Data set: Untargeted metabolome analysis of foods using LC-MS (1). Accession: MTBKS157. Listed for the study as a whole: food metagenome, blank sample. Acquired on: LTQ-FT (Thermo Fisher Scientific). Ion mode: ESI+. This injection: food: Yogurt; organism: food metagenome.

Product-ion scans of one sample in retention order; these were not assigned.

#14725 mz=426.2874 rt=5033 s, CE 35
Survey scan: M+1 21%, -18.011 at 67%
1. 417.284 | 94
2. 409.217 | 142
3. 408.353 | 999
4. 368.212 | 100
5. 367.145 | 111
6. 357.213 | 96
7. 339.242 | 95
8. 327.277 | 82
9. 326.092 | 84
10. 223.034 | 106

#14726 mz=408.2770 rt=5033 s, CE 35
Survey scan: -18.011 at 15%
1. 391.098 | 189
2. 390.246 | 536
3. 376.955 | 77
4. 373.002 | 124
5. 355.314 | 156
6. 341.281 | 999
7. 271.244 | 87
8. 267.214 | 94
9. 241.156 | 65
10. 202.850 | 111

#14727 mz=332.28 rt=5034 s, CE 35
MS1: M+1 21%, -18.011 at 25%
1. 323.378 | 735
2. 314.937 | 999
3. 314.042 | 885
4. 304.216 | 250
5. 260.886 | 226
6. 253.071 | 286
7. 225.281 | 457
8. 223.120 | 677
9. 207.069 | 218
10. 185.131 | 224

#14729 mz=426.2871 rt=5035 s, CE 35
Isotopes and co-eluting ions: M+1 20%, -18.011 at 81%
1. 411.317 | 85
2. 409.426 | 86
3. 408.354 | 999
4. 407.365 | 164
5. 390.704 | 112
6. 385.252 | 58
7. 357.287 | 69
8. 326.008 | 97
9. 313.370 | 162
10. 296.235 | 54

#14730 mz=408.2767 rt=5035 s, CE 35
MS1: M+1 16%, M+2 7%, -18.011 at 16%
1. 391.205 | 500
2. 390.257 | 659
3. 367.361 | 156
4. 362.218 | 247
5. 355.338 | 173
6. 341.355 | 999
7. 323.338 | 360
8. 273.161 | 112
9. 271.111 | 125
10. 265.183 | 176

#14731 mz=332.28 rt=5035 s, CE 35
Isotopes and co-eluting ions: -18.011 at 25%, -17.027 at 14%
1. 315.330 | 240
2. 313.826 | 260
3. 301.273 | 200
4. 297.093 | 130
5. 279.240 | 999
6. 237.251 | 190
7. 233.186 | 158
8. 213.226 | 121
9. 151.105 | 108
10. 93.130 | 150

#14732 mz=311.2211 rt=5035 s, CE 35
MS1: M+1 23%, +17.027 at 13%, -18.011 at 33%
1. 302.015 | 15
2. 293.162 | 999
3. 283.232 | 21
4. 275.220 | 140
5. 270.186 | 41
6. 253.103 | 45
7. 247.235 | 24
8. 214.893 | 20
9. 195.033 | 18
10. 180.998 | 29

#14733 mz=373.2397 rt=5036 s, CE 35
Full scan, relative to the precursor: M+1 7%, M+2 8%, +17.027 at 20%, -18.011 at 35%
1. 355.143 | 999
2. 337.293 | 71
3. 329.681 | 65
4. 328.139 | 122
5. 327.255 | 195
6. 282.981 | 97
7. 281.154 | 70
8. 279.263 | 294
9. 234.269 | 70
10. 225.053 | 66

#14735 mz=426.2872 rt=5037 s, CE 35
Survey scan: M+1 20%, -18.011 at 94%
1. 411.288 | 101
2. 409.174 | 72
3. 408.262 | 999
4. 402.682 | 99
5. 395.150 | 127
6. 390.804 | 145
7. 366.861 | 108
8. 357.080 | 99
9. 329.710 | 92
10. 237.253 | 92

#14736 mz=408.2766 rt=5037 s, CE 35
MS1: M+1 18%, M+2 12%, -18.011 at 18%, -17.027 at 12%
1. 391.056 | 146
2. 390.161 | 999
3. 383.022 | 116
4. 372.891 | 197
5. 341.325 | 949
6. 323.349 | 427
7. 299.351 | 141
8. 295.365 | 179
9. 265.098 | 184
10. 229.041 | 204

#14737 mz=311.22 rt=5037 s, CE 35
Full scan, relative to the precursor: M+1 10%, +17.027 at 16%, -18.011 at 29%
1. 293.178 | 999
2. 275.252 | 108
3. 270.194 | 78
4. 265.062 | 35
5. 253.078 | 50
6. 239.276 | 23
7. 237.216 | 26
8. 195.045 | 27
9. 193.190 | 40
10. 96.916 | 22

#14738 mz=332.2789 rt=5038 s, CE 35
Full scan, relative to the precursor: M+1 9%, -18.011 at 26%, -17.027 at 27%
1. 314.870 | 805
2. 305.941 | 584
3. 300.942 | 286
4. 279.348 | 999
5. 256.996 | 330
6. 253.249 | 352
7. 240.857 | 337
8. 237.285 | 314
9. 199.859 | 258
10. 155.110 | 308

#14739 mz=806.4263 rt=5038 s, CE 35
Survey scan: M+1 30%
1. 788.335 | 394
2. 770.308 | 309
3. 752.497 | 54
4. 644.357 | 56
5. 626.307 | 56
6. 590.458 | 109
7. 560.368 | 999
8. 542.457 | 132
9. 452.207 | 50
10. 341.317 | 89

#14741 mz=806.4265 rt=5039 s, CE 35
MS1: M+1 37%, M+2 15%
1. 788.340 | 607
2. 774.116 | 43
3. 770.316 | 451
4. 644.265 | 63
5. 626.121 | 92
6. 608.596 | 119
7. 590.267 | 173
8. 560.460 | 999
9. 542.454 | 154
10. 341.382 | 80

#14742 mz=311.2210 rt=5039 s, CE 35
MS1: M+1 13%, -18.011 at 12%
1. 293.154 | 999
2. 275.256 | 132
3. 270.026 | 118
4. 267.231 | 35
5. 265.302 | 49
6. 253.294 | 75
7. 239.284 | 25
8. 227.194 | 21
9. 197.186 | 30
10. 194.951 | 22

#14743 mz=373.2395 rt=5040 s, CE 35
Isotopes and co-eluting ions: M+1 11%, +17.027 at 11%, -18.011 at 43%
1. 355.190 | 999
2. 338.037 | 42
3. 337.404 | 43
4. 319.373 | 42
5. 311.288 | 65
6. 281.295 | 47
7. 279.266 | 189
8. 228.947 | 34
9. 195.005 | 32
10. 146.990 | 44

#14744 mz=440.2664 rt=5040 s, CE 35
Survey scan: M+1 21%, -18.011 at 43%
1. 423.191 | 201
2. 422.311 | 999
3. 421.392 | 256
4. 404.943 | 329
5. 394.279 | 263
6. 386.797 | 205
7. 376.924 | 283
8. 369.288 | 232
9. 245.192 | 318
10. 203.181 | 209

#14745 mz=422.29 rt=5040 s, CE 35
1. 404.267 | 999
2. 387.394 | 296
3. 386.782 | 199
4. 357.441 | 295
5. 355.276 | 649
6. 337.169 | 245
7. 319.261 | 226
8. 291.247 | 360
9. 265.230 | 793
10. 247.099 | 217

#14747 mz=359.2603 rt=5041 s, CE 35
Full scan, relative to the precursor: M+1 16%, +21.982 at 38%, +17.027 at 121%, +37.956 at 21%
1. 342.089 | 17
2. 341.209 | 999
3. 323.351 | 15
4. 312.725 | 28
5. 273.176 | 13
6. 271.289 | 15
7. 251.288 | 190
8. 247.309 | 49
9. 205.113 | 20
10. 173.043 | 24

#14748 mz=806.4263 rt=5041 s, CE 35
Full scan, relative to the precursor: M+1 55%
1. 788.259 | 539
2. 770.227 | 425
3. 752.363 | 43
4. 715.593 | 48
5. 626.272 | 160
6. 608.124 | 55
7. 590.412 | 209
8. 560.452 | 999
9. 542.287 | 98
10. 482.662 | 36

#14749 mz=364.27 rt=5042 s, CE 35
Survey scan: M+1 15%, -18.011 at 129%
1. 355.081 | 898
2. 347.157 | 845
3. 346.055 | 748
4. 345.110 | 186
5. 341.076 | 180
6. 333.242 | 243
7. 323.059 | 191
8. 305.228 | 999
9. 165.023 | 216
10. 133.077 | 216

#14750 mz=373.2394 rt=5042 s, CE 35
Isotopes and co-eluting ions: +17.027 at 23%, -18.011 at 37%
1. 355.312 | 999
2. 337.279 | 136
3. 327.200 | 83
4. 324.213 | 80
5. 281.284 | 212
6. 279.242 | 208
7. 277.051 | 63
8. 265.072 | 104
9. 259.275 | 97
10. 173.081 | 115

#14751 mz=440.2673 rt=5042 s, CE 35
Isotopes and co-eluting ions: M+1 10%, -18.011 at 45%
1. 423.128 | 204
2. 422.240 | 999
3. 421.447 | 303
4. 399.310 | 180
5. 394.093 | 148
6. 391.405 | 164
7. 349.776 | 140
8. 276.751 | 161
9. 252.280 | 162
10. 246.008 | 224

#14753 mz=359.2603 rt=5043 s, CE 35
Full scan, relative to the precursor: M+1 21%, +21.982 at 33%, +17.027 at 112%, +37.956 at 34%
1. 341.387 | 999
2. 324.262 | 21
3. 323.170 | 32
4. 313.138 | 20
5. 309.186 | 17
6. 264.805 | 17
7. 251.247 | 296
8. 186.908 | 15
9. 183.063 | 14
10. 148.942 | 15

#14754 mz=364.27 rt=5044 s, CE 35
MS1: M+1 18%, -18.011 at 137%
1. 347.198 | 661
2. 346.272 | 999
3. 329.392 | 320
4. 328.347 | 365
5. 322.793 | 187
6. 305.135 | 223
7. 253.104 | 117
8. 244.174 | 161
9. 156.950 | 114
10. 135.087 | 107

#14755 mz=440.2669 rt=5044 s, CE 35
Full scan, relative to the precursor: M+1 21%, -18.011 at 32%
1. 422.247 | 999
2. 405.106 | 134
3. 399.010 | 127
4. 386.791 | 88
5. 369.366 | 74
6. 353.228 | 90
7. 350.150 | 71
8. 226.096 | 80
9. 219.246 | 100
10. 125.167 | 76

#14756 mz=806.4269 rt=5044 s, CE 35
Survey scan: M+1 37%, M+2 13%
1. 789.302 | 477
2. 788.345 | 514
3. 771.385 | 263
4. 770.229 | 365
5. 591.590 | 120
6. 590.530 | 293
7. 561.477 | 643
8. 560.395 | 999
9. 542.455 | 152
10. 349.414 | 107

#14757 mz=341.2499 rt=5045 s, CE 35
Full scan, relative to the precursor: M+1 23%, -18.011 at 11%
1. 325.085 | 55
2. 324.295 | 999
3. 323.385 | 182
4. 311.090 | 91
5. 307.329 | 31
6. 293.367 | 78
7. 292.728 | 41
8. 176.076 | 31
9. 174.170 | 33
10. 172.992 | 23

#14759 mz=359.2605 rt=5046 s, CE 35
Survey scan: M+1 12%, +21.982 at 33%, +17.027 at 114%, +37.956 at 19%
1. 350.258 | 17
2. 342.348 | 22
3. 341.200 | 999
4. 323.344 | 32
5. 315.261 | 19
6. 273.720 | 17
7. 265.259 | 108
8. 251.146 | 135
9. 247.114 | 40
10. 134.975 | 13

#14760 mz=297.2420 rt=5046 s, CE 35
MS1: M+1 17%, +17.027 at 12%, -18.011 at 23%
1. 279.245 | 999
2. 261.185 | 25
3. 243.243 | 31
4. 239.154 | 162
5. 237.161 | 38
6. 225.112 | 20
7. 221.038 | 31
8. 211.109 | 32
9. 197.010 | 52
10. 139.054 | 19

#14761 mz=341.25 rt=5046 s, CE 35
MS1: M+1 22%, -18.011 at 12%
1. 325.220 | 999
2. 312.067 | 11
3. 307.267 | 75
4. 301.125 | 12
5. 221.133 | 10
6. 216.930 | 11
7. 137.101 | 17

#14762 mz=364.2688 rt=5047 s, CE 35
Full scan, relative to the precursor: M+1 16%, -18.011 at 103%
1. 354.820 | 335
2. 346.995 | 999
3. 346.100 | 502
4. 311.108 | 350
5. 305.160 | 820
6. 279.255 | 133
7. 259.294 | 218
8. 237.252 | 147
9. 223.222 | 126
10. 211.114 | 174

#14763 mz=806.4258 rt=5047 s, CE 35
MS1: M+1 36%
1. 789.252 | 298
2. 788.189 | 327
3. 771.296 | 140
4. 770.235 | 332
5. 626.471 | 92
6. 591.476 | 92
7. 590.460 | 139
8. 561.369 | 428
9. 560.287 | 999
10. 542.389 | 170

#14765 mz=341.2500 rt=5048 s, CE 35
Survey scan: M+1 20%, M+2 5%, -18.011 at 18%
1. 324.037 | 13
2. 323.268 | 999
3. 305.252 | 23
4. 299.184 | 13
5. 247.272 | 46
6. 245.258 | 25
7. 217.102 | 41
8. 211.062 | 19
9. 149.053 | 19
10. 120.984 | 17

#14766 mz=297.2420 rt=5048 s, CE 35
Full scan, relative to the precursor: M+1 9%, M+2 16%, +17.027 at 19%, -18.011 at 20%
1. 279.185 | 999
2. 257.055 | 27
3. 251.109 | 18
4. 241.194 | 30
5. 239.123 | 78
6. 237.002 | 22
7. 197.101 | 34
8. 193.073 | 15
9. 182.922 | 21
10. 134.961 | 18

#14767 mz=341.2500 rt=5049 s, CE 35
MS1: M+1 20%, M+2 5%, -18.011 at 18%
1. 325.277 | 999
2. 324.676 | 102
3. 307.309 | 104
4. 301.203 | 27
5. 297.086 | 13
6. 294.178 | 15
7. 253.057 | 18
8. 245.153 | 18
9. 164.915 | 14
10. 151.042 | 12

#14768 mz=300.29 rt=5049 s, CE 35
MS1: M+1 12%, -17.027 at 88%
1. 283.144 | 349
2. 282.205 | 790
3. 269.139 | 505
4. 268.024 | 77
5. 264.290 | 90
6. 255.236 | 77
7. 205.122 | 81
8. 173.068 | 59
9. 156.140 | 58
10. 104.012 | 999

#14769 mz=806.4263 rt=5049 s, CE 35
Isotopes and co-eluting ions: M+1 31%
1. 789.346 | 659
2. 788.501 | 456
3. 771.458 | 123
4. 770.429 | 188
5. 608.253 | 136
6. 590.207 | 287
7. 561.444 | 579
8. 560.404 | 999
9. 542.397 | 316
10. 465.570 | 94

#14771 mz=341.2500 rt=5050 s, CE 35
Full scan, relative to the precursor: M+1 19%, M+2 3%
1. 323.286 | 999
2. 305.348 | 40
3. 247.282 | 81
4. 245.230 | 17
5. 231.147 | 23
6. 217.083 | 33
7. 156.963 | 17
8. 149.082 | 17
9. 135.097 | 30
10. 107.022 | 21

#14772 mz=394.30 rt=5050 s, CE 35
1. 377.019 | 205
2. 376.175 | 530
3. 353.293 | 388
4. 345.209 | 261
5. 341.326 | 999
6. 336.248 | 165
7. 323.343 | 157
8. 278.954 | 285
9. 257.003 | 186
10. 240.930 | 380

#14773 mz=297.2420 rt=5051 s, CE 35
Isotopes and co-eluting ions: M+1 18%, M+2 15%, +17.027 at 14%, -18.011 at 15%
1. 279.158 | 999
2. 261.147 | 31
3. 251.166 | 25
4. 243.109 | 25
5. 239.018 | 119
6. 237.158 | 32
7. 227.064 | 20
8. 197.224 | 66
9. 183.137 | 31
10. 138.992 | 21

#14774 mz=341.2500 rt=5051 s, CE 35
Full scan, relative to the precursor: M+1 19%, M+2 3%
1. 325.299 | 999
2. 306.675 | 22
3. 301.279 | 11
4. 146.935 | 10

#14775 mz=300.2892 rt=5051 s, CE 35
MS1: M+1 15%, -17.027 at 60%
1. 283.191 | 318
2. 282.160 | 999
3. 269.185 | 311
4. 265.147 | 86
5. 255.096 | 150
6. 251.186 | 64
7. 213.223 | 72
8. 201.009 | 73
9. 172.099 | 107
10. 104.056 | 404

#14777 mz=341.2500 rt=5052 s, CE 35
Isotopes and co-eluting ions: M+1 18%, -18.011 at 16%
1. 323.280 | 999
2. 305.234 | 20
3. 299.260 | 27
4. 247.164 | 70
5. 231.192 | 22
6. 217.025 | 50
7. 148.985 | 34
8. 135.060 | 23
9. 120.999 | 19
10. 107.066 | 20

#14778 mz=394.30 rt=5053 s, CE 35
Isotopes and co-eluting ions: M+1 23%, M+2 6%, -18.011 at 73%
1. 376.317 | 164
2. 359.143 | 48
3. 349.116 | 58
4. 341.357 | 999
5. 339.325 | 78
6. 323.158 | 86
7. 282.123 | 66
8. 257.256 | 54
9. 243.259 | 43
10. 146.923 | 40

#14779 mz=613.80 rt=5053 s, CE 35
1. 604.829 | 999
2. 596.271 | 944
3. 595.329 | 637
4. 578.359 | 478
5. 572.186 | 277
6. 555.621 | 263
7. 441.182 | 356
8. 433.211 | 382
9. 394.464 | 306
10. 222.166 | 307

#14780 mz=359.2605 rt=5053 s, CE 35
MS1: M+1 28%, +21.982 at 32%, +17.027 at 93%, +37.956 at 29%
1. 342.403 | 999
2. 341.391 | 210
3. 329.410 | 122
4. 311.031 | 257
5. 275.304 | 117
6. 265.244 | 121
7. 253.238 | 139
8. 252.253 | 122
9. 251.268 | 185
10. 195.103 | 148

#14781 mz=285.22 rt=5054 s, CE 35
1. 267.122 | 999
2. 249.149 | 31
3. 239.193 | 38
4. 207.092 | 49
5. 185.066 | 52
6. 171.097 | 36
7. 155.003 | 56
8. 150.952 | 24
9. 143.051 | 22
10. 129.051 | 30

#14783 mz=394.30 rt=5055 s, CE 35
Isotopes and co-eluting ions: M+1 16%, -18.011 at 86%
1. 377.100 | 280
2. 376.384 | 412
3. 359.211 | 378
4. 356.336 | 288
5. 349.942 | 415
6. 345.135 | 261
7. 341.368 | 999
8. 323.344 | 423
9. 205.193 | 172
10. 157.990 | 196

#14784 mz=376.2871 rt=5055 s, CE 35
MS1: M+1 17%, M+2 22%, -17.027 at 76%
1. 367.371 | 214
2. 364.714 | 91
3. 359.066 | 999
4. 358.176 | 579
5. 356.947 | 105
6. 341.247 | 981
7. 335.159 | 178
8. 288.257 | 95
9. 282.308 | 106
10. 163.152 | 132

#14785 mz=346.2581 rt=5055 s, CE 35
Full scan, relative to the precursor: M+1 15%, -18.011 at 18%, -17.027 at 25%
1. 329.065 | 837
2. 328.182 | 999
3. 324.744 | 172
4. 310.358 | 451
5. 297.009 | 457
6. 275.156 | 621
7. 269.143 | 153
8. 251.259 | 187
9. 211.055 | 197
10. 195.090 | 196

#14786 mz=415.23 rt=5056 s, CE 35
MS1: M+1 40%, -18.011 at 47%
1. 397.318 | 999
2. 379.460 | 230
3. 369.246 | 314
4. 331.410 | 444
5. 329.192 | 158
6. 326.179 | 290
7. 287.176 | 270
8. 275.180 | 211
9. 271.172 | 232
10. 140.915 | 360

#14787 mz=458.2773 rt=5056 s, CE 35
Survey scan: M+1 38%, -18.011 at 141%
1. 441.305 | 999
2. 440.358 | 842
3. 426.388 | 276
4. 412.150 | 871
5. 409.428 | 691
6. 395.112 | 337
7. 387.411 | 405
8. 251.886 | 256
9. 245.284 | 261
10. 197.178 | 239

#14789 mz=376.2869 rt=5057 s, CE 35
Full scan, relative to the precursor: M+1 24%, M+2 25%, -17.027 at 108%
1. 359.349 | 191
2. 341.294 | 999
3. 327.040 | 311
4. 323.340 | 110
5. 309.228 | 135
6. 287.242 | 86
7. 284.951 | 80
8. 257.303 | 78
9. 208.987 | 98
10. 131.105 | 87

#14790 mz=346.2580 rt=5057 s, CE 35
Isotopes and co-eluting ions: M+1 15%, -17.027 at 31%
1. 329.069 | 705
2. 328.248 | 999
3. 310.360 | 431
4. 296.964 | 301
5. 293.169 | 301
6. 279.179 | 782
7. 275.237 | 328
8. 253.172 | 288
9. 229.138 | 294
10. 211.121 | 380

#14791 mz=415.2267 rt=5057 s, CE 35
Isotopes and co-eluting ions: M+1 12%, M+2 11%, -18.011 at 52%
1. 398.291 | 999
2. 397.249 | 813
3. 396.344 | 440
4. 355.713 | 435
5. 354.436 | 429
6. 337.255 | 780
7. 321.194 | 340
8. 313.324 | 441
9. 285.104 | 440
10. 240.975 | 613

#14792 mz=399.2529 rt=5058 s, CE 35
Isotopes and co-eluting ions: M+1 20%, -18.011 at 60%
1. 381.310 | 999
2. 363.278 | 124
3. 353.383 | 84
4. 352.055 | 84
5. 339.328 | 133
6. 311.286 | 178
7. 283.276 | 138
8. 277.295 | 80
9. 269.116 | 123
10. 227.110 | 65

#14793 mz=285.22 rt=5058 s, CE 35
1. 267.171 | 999
2. 225.180 | 28
3. 207.110 | 47
4. 185.094 | 34
5. 183.205 | 21
6. 171.008 | 45
7. 156.932 | 29
8. 154.874 | 22
9. 143.016 | 31
10. 128.839 | 36

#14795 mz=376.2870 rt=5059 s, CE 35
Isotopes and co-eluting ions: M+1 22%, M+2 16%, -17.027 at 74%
1. 368.236 | 242
2. 367.316 | 202
3. 359.014 | 424
4. 357.923 | 490
5. 341.335 | 999
6. 257.883 | 81
7. 226.160 | 83
8. 201.065 | 114
9. 162.188 | 83
10. 157.828 | 106

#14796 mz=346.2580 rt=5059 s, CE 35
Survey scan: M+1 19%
1. 329.034 | 999
2. 328.176 | 830
3. 318.673 | 158
4. 297.214 | 220
5. 293.269 | 443
6. 286.242 | 172
7. 279.269 | 273
8. 275.329 | 143
9. 235.287 | 248
10. 169.029 | 308

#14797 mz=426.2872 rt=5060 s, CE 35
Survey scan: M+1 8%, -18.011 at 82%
1. 409.332 | 92
2. 408.302 | 999
3. 407.655 | 252
4. 406.022 | 83
5. 390.992 | 118
6. 381.790 | 90
7. 380.190 | 82
8. 327.209 | 81
9. 326.387 | 82
10. 281.202 | 102

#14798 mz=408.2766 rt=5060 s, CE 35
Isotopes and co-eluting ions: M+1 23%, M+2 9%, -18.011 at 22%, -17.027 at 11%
1. 391.187 | 170
2. 390.291 | 999
3. 364.902 | 111
4. 359.211 | 206
5. 341.325 | 905
6. 334.131 | 134
7. 323.337 | 254
8. 273.266 | 118
9. 271.196 | 125
10. 242.860 | 112

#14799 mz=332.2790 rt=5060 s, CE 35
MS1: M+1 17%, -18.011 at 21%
1. 315.138 | 625
2. 314.310 | 660
3. 297.331 | 260
4. 286.317 | 119
5. 283.018 | 168
6. 279.318 | 999
7. 255.130 | 102
8. 227.229 | 101
9. 169.020 | 113
10. 151.075 | 144

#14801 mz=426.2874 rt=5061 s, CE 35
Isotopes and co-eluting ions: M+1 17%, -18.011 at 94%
1. 414.373 | 52
2. 410.759 | 63
3. 409.202 | 364
4. 408.178 | 999
5. 407.077 | 85
6. 391.205 | 71
7. 389.917 | 89
8. 373.186 | 47
9. 311.861 | 56
10. 281.157 | 67

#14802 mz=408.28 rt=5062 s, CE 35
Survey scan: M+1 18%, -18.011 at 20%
1. 391.327 | 311
2. 390.689 | 966
3. 389.979 | 494
4. 372.892 | 183
5. 358.758 | 239
6. 341.365 | 999
7. 323.181 | 436
8. 320.319 | 176
9. 271.300 | 232
10. 257.266 | 184

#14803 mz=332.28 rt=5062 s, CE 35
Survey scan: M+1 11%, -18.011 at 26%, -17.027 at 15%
1. 315.054 | 999
2. 301.099 | 552
3. 295.875 | 769
4. 283.082 | 542
5. 255.151 | 388
6. 247.092 | 427
7. 239.289 | 718
8. 223.130 | 962
9. 220.068 | 322
10. 217.277 | 536

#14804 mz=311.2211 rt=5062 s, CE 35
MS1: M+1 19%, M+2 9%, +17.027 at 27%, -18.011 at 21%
1. 293.219 | 999
2. 283.352 | 21
3. 275.189 | 143
4. 270.301 | 43
5. 253.174 | 62
6. 227.046 | 24
7. 211.171 | 47
8. 195.165 | 29
9. 183.079 | 29
10. 181.150 | 37

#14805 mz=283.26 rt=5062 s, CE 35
1. 265.200 | 999
2. 247.239 | 310
3. 239.099 | 95
4. 236.925 | 90
5. 224.873 | 102
6. 177.022 | 77
7. 168.894 | 43
8. 167.167 | 103
9. 132.961 | 51
10. 109.064 | 58

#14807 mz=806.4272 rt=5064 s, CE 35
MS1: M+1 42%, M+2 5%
1. 790.763 | 77
2. 788.441 | 714
3. 787.726 | 79
4. 770.363 | 469
5. 752.398 | 102
6. 608.429 | 86
7. 590.394 | 359
8. 560.423 | 999
9. 542.475 | 257
10. 481.561 | 43

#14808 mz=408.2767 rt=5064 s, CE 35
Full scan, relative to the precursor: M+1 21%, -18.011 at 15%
1. 394.178 | 142
2. 391.194 | 473
3. 390.304 | 884
4. 359.036 | 148
5. 355.327 | 163
6. 348.197 | 149
7. 341.373 | 999
8. 323.367 | 419
9. 265.182 | 149
10. 239.276 | 170

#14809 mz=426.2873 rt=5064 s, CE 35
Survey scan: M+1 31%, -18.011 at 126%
1. 409.214 | 145
2. 408.275 | 999
3. 407.131 | 130
4. 390.228 | 110
5. 370.283 | 73
6. 326.245 | 73
7. 322.211 | 58
8. 320.897 | 99
9. 312.040 | 43
10. 167.169 | 47

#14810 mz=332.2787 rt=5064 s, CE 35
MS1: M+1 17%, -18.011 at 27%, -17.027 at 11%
1. 329.356 | 190
2. 315.053 | 932
3. 314.080 | 999
4. 300.988 | 243
5. 287.215 | 341
6. 283.078 | 402
7. 226.902 | 256
8. 211.111 | 467
9. 209.098 | 254
10. 183.056 | 211

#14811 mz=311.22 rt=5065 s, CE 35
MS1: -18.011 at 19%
1. 293.234 | 999
2. 283.240 | 36
3. 275.117 | 105
4. 270.223 | 52
5. 252.985 | 118
6. 251.260 | 25
7. 211.022 | 32
8. 197.000 | 29
9. 194.947 | 42
10. 140.833 | 28

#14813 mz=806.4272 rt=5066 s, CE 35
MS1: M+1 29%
1. 788.392 | 477
2. 770.697 | 90
3. 770.065 | 139
4. 752.426 | 83
5. 608.192 | 69
6. 590.335 | 114
7. 560.462 | 999
8. 542.356 | 93
9. 482.476 | 72
10. 384.093 | 39

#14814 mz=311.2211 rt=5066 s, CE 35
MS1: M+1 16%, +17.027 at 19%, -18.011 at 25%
1. 293.149 | 999
2. 275.243 | 94
3. 267.308 | 27
4. 265.289 | 38
5. 253.104 | 48
6. 247.308 | 30
7. 235.200 | 17
8. 211.211 | 21
9. 197.039 | 20
10. 195.198 | 31

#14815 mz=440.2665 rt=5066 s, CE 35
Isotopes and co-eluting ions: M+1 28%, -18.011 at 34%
1. 422.218 | 999
2. 421.308 | 403
3. 404.781 | 381
4. 400.001 | 178
5. 397.475 | 165
6. 387.275 | 196
7. 353.357 | 251
8. 345.162 | 225
9. 342.202 | 188
10. 283.285 | 222

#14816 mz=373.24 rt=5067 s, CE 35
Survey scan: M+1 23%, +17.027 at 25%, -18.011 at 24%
1. 355.239 | 999
2. 337.304 | 59
3. 324.271 | 76
4. 315.253 | 94
5. 281.308 | 171
6. 279.195 | 195
7. 265.292 | 137
8. 211.172 | 73
9. 173.066 | 210
10. 147.048 | 60

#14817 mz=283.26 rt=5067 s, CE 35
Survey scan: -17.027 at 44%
1. 265.158 | 999
2. 247.206 | 485
3. 239.157 | 90
4. 229.009 | 68
5. 224.911 | 125
6. 206.997 | 63
7. 169.135 | 71
8. 164.997 | 77
9. 136.988 | 66
10. 114.953 | 64

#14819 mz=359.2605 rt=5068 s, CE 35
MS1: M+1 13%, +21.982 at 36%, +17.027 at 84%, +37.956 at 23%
1. 341.349 | 999
2. 323.336 | 25
3. 315.282 | 27
4. 265.134 | 93
5. 251.273 | 186
6. 247.243 | 35
7. 233.262 | 22
8. 156.988 | 26
9. 151.062 | 27
10. 132.902 | 29

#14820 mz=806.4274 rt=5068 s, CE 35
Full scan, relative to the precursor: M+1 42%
1. 788.887 | 64
2. 788.277 | 704
3. 770.370 | 434
4. 762.721 | 70
5. 732.770 | 57
6. 664.552 | 125
7. 590.705 | 202
8. 590.020 | 129
9. 560.408 | 999
10. 542.552 | 145

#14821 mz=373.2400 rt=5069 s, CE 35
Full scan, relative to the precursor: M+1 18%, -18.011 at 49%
1. 355.422 | 999
2. 354.797 | 461
3. 323.762 | 116
4. 306.167 | 87
5. 281.266 | 290
6. 279.253 | 333
7. 265.253 | 181
8. 260.819 | 119
9. 207.203 | 94
10. 147.041 | 87

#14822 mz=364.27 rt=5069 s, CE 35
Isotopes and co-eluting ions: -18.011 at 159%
1. 347.223 | 827
2. 346.164 | 567
3. 333.169 | 205
4. 304.962 | 999
5. 297.208 | 105
6. 267.178 | 164
7. 253.272 | 218
8. 250.999 | 162
9. 211.133 | 164
10. 194.990 | 129

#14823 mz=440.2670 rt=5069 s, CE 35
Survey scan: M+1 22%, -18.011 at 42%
1. 431.727 | 213
2. 423.251 | 296
3. 422.243 | 999
4. 421.270 | 110
5. 394.008 | 233
6. 356.792 | 149
7. 344.268 | 92
8. 232.042 | 130
9. 183.006 | 112
10. 132.968 | 136

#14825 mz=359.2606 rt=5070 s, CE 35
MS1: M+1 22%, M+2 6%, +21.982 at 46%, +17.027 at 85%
1. 341.207 | 999
2. 323.244 | 58
3. 315.346 | 45
4. 313.387 | 30
5. 265.186 | 130
6. 251.224 | 266
7. 247.114 | 35
8. 233.280 | 25
9. 227.284 | 15
10. 124.040 | 14

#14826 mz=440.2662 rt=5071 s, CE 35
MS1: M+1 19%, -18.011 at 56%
1. 421.851 | 845
2. 409.418 | 849
3. 405.177 | 511
4. 398.191 | 999
5. 382.456 | 753
6. 376.427 | 510
7. 300.984 | 530
8. 275.109 | 601
9. 188.997 | 750
10. 164.990 | 839

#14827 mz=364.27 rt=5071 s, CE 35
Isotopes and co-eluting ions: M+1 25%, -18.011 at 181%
1. 355.860 | 310
2. 347.270 | 430
3. 345.816 | 560
4. 323.043 | 522
5. 312.725 | 262
6. 305.193 | 999
7. 297.303 | 451
8. 283.213 | 301
9. 236.989 | 490
10. 118.899 | 345

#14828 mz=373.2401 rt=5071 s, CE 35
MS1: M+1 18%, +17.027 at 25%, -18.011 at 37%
1. 355.308 | 999
2. 339.343 | 179
3. 337.345 | 87
4. 324.350 | 155
5. 308.846 | 99
6. 295.200 | 84
7. 281.254 | 189
8. 279.319 | 292
9. 172.979 | 126
10. 147.116 | 138

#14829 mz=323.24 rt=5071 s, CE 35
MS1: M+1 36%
1. 305.291 | 999
2. 295.288 | 320
3. 277.317 | 307
4. 268.151 | 188
5. 245.163 | 275
6. 227.272 | 250
7. 219.173 | 227
8. 217.130 | 217
9. 195.165 | 167
10. 191.173 | 231

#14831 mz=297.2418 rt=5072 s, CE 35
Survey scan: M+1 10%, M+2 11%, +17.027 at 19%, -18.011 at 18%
1. 279.153 | 999
2. 261.084 | 50
3. 255.180 | 26
4. 251.237 | 25
5. 239.207 | 103
6. 237.301 | 24
7. 225.158 | 25
8. 221.258 | 50
9. 211.028 | 32
10. 197.081 | 40

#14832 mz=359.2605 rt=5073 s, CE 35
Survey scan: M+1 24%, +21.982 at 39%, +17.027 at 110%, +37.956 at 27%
1. 349.751 | 19
2. 341.245 | 999
3. 323.355 | 44
4. 318.157 | 16
5. 269.272 | 13
6. 251.211 | 193
7. 247.240 | 41
8. 245.306 | 13
9. 237.064 | 15
10. 233.210 | 21

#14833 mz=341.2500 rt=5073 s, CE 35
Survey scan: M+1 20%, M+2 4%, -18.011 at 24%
1. 325.996 | 16
2. 325.189 | 999
3. 301.262 | 15
4. 249.235 | 21
5. 247.106 | 44
6. 240.278 | 12
7. 231.154 | 21
8. 229.062 | 12
9. 179.003 | 12
10. 132.904 | 14

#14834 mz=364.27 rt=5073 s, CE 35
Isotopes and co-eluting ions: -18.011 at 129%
1. 347.159 | 999
2. 346.184 | 289
3. 329.068 | 535
4. 323.235 | 149
5. 306.315 | 394
6. 305.208 | 751
7. 295.241 | 244
8. 224.025 | 117
9. 135.088 | 219
10. 133.009 | 128

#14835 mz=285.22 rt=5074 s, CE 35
1. 267.112 | 999
2. 249.206 | 43
3. 239.221 | 55
4. 207.155 | 70
5. 185.016 | 76
6. 183.064 | 27
7. 170.804 | 41
8. 151.067 | 20
9. 142.995 | 44
10. 128.991 | 21

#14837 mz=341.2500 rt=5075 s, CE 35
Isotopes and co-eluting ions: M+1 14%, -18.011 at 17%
1. 323.276 | 999
2. 305.209 | 15
3. 295.119 | 13
4. 247.249 | 79
5. 245.179 | 15
6. 217.118 | 14
7. 172.987 | 23
8. 157.072 | 16
9. 135.164 | 30
10. 121.048 | 28

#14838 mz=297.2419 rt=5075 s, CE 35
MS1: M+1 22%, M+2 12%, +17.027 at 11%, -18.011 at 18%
1. 279.259 | 999
2. 261.251 | 39
3. 239.047 | 82
4. 237.176 | 65
5. 221.059 | 22
6. 211.053 | 20
7. 196.880 | 39
8. 185.010 | 19
9. 183.021 | 29
10. 155.010 | 19

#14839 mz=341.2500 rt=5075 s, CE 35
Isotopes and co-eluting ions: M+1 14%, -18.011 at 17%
1. 326.204 | 17
2. 325.265 | 999
3. 307.220 | 80
4. 301.999 | 19
5. 301.192 | 18
6. 295.850 | 15
7. 283.305 | 17
8. 194.972 | 17
9. 183.094 | 18
10. 108.959 | 16

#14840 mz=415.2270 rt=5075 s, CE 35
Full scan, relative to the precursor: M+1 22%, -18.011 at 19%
1. 397.136 | 999
2. 370.759 | 93
3. 355.180 | 91
4. 348.337 | 119
5. 341.233 | 118
6. 327.195 | 228
7. 299.274 | 129
8. 284.327 | 109
9. 243.066 | 120
10. 228.832 | 96

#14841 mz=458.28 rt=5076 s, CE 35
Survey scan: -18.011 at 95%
1. 440.434 | 999
2. 429.430 | 334
3. 415.382 | 228
4. 411.788 | 258
5. 409.170 | 455
6. 387.092 | 366
7. 343.377 | 228
8. 323.159 | 214
9. 315.277 | 199
10. 283.296 | 181

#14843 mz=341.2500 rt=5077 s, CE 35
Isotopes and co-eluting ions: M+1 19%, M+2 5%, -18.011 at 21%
1. 323.245 | 999
2. 305.182 | 18
3. 299.299 | 19
4. 247.258 | 72
5. 245.238 | 27
6. 231.135 | 36
7. 186.923 | 19
8. 149.027 | 17
9. 135.009 | 40
10. 121.060 | 21

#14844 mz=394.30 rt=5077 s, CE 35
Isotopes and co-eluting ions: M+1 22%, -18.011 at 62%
1. 376.389 | 387
2. 353.439 | 216
3. 351.237 | 64
4. 341.346 | 999
5. 323.382 | 102
6. 310.898 | 99
7. 271.132 | 348
8. 241.177 | 147
9. 240.218 | 68
10. 165.174 | 91
